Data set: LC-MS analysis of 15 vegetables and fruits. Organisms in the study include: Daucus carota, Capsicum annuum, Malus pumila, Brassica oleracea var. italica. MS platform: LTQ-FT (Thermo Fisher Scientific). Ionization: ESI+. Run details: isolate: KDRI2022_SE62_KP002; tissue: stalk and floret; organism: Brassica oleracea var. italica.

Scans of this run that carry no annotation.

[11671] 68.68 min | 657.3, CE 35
minor [below 10%]: 203.3,477.5,454.3
moderate [10-50%]: 495.3,275.2,493.4,639.4,291.1,204.1,640.5,220.1,437.3,219.0
major [above 50% of base peak]: 511.3

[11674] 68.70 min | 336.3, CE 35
minor [below 10%]: 120.9,134.9,149.1,318.1
major [above 50% of base peak]: 277.2

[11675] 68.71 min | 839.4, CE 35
moderate [10-50%]: 680.5,821.4,805.6,803.4,758.3,761.6,815.8,668.9,679.6,293.5,658.4,347.1
major [above 50% of base peak]: 820.7,760.6

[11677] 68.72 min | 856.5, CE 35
moderate [10-50%]: 498.3,353.6,821.4,633.2,807.6,694.5,808.4,775.4,695.7,261.2
major [above 50% of base peak]: 839.4,838.7,820.6,732.7

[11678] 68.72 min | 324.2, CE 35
minor [below 10%]: 222.1,212.1,306.1
major [above 50% of base peak]: 268.1

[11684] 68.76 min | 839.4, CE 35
moderate [10-50%]: 741.2,759.6,658.4,802.8,527.3,775.6,753.3,650.3,676.4,761.5,821.9
major [above 50% of base peak]: 820.5,821.3,760.5

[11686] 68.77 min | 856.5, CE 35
moderate [10-50%]: 597.4,840.0,838.2,821.3,798.5,775.2,820.6,797.5,825.4,261.3,353.5,811.6,635.2
major [above 50% of base peak]: 839.2

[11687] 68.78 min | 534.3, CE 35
minor [below 10%]: 282.1,512.5,223.0,393.4,372.3,380.1,480.4,463.9,418.9,502.7
moderate [10-50%]: 515.7
major [above 50% of base peak]: 498.3,184.0,516.4

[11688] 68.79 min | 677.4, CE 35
moderate [10-50%]: 641.1,417.1,569.8,646.3,589.4,632.7,628.2,383.2,649.5,453.3,385.3,610.4
major [above 50% of base peak]: 658.7,659.4

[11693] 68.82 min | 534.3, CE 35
minor [below 10%]: 512.5,258.1,392.4,415.0,517.0,445.6,434.1,181.2,514.9,485.1
moderate [10-50%]: 282.1
major [above 50% of base peak]: 498.4,184.0,516.3

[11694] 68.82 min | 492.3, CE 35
minor [below 10%]: 241.4,184.1,185.0,154.9,449.3,465.1,455.4,447.5,277.2,474.9
moderate [10-50%]: 351.2,431.2,259.2
major [above 50% of base peak]: 474.2

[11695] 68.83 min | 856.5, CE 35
moderate [10-50%]: 354.3,838.6,812.8,811.6,335.5,795.6,676.5,515.4,825.4,776.6,630.4,777.3,261.5
major [above 50% of base peak]: 839.6

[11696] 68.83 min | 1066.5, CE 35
minor [below 10%]: 784.2,880.3,1012.1,622.3,1057.2,568.5
moderate [10-50%]: 934.2,586.4,1048.3,640.3,730.3,556.3
major [above 50% of base peak]: 802.3,748.3

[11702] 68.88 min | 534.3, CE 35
minor [below 10%]: 258.1,517.3,489.4,506.0,436.5,475.3,472.7
moderate [10-50%]: 282.2
major [above 50% of base peak]: 498.3,184.0,516.3

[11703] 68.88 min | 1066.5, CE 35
minor [below 10%]: 1012.3,640.3,747.7,784.3,622.3,766.2
moderate [10-50%]: 934.3,1048.2,586.2,880.1,730.3,556.4
major [above 50% of base peak]: 802.3,748.4

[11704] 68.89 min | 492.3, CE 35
minor [below 10%]: 259.1,307.2,184.1,446.6,347.2,449.3,429.5,380.7,241.2,197.9,442.8
moderate [10-50%]: 351.3,431.3
major [above 50% of base peak]: 474.2

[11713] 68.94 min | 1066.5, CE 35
minor [below 10%]: 730.3,622.2,556.3,916.2,1012.5,862.4
moderate [10-50%]: 1048.2,640.3,586.3,880.2,784.4
major [above 50% of base peak]: 802.2,934.4,748.2

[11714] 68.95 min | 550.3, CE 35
minor [below 10%]: 267.1,514.3,471.3,223.1,391.4,523.2,506.2,305.2,452.3,522.3
moderate [10-50%]: 531.7
major [above 50% of base peak]: 532.3

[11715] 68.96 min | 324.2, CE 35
minor [below 10%]: 306.2,212.1,278.1,222.0
major [above 50% of base peak]: 268.1

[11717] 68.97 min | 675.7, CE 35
moderate [10-50%]: 630.5,648.2,577.3,651.1,658.4,652.6,655.1,591.3,513.1,613.1,649.1,656.7,378.1
major [above 50% of base peak]: 657.5

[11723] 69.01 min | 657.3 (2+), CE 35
minor [below 10%]: 494.5
moderate [10-50%]: 639.2,291.2,640.4,218.9,204.1,220.1,203.3,437.3,421.2
major [above 50% of base peak]: 275.2,511.4,493.3,495.4

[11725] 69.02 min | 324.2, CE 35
minor [below 10%]: 306.1,212.0,278.1,151.0
major [above 50% of base peak]: 268.1

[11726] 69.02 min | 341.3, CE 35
minor [below 10%]: 307.1,247.4,301.1
major [above 50% of base peak]: 325.3

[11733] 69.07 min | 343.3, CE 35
minor [below 10%]: 307.3
major [above 50% of base peak]: 325.2

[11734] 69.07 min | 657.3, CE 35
minor [below 10%]: 477.3,219.2,638.5
moderate [10-50%]: 220.0,204.1,639.4,640.5,437.2,203.1
major [above 50% of base peak]: 511.3,275.2,291.2,493.3,495.4

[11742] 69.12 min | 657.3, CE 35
minor [below 10%]: 375.4,421.4
moderate [10-50%]: 291.1,204.2,640.5,639.4,220.1,437.1,219.0,203.0
major [above 50% of base peak]: 511.3,493.4,275.1,495.4

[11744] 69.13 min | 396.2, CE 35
minor [below 10%]: 378.3,280.3,276.3,379.4,262.5,263.4,279.7,242.3,360.2
major [above 50% of base peak]: 298.3

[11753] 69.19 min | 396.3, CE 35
minor [below 10%]: 276.3,379.0,262.2,263.2
moderate [10-50%]: 378.1,280.3
major [above 50% of base peak]: 298.2

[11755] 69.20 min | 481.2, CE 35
minor [below 10%]: 319.3,449.2,383.5,417.3,441.2
moderate [10-50%]: 451.6,462.8,401.1,408.1,431.1,378.1
major [above 50% of base peak]: 444.3,465.7,473.2

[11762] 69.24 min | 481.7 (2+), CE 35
minor [below 10%]: 401.0,417.1
moderate [10-50%]: 465.7,473.2,834.3,639.4,607.4,444.9,408.2,463.2,451.6,606.2
major [above 50% of base peak]: 833.3,444.2
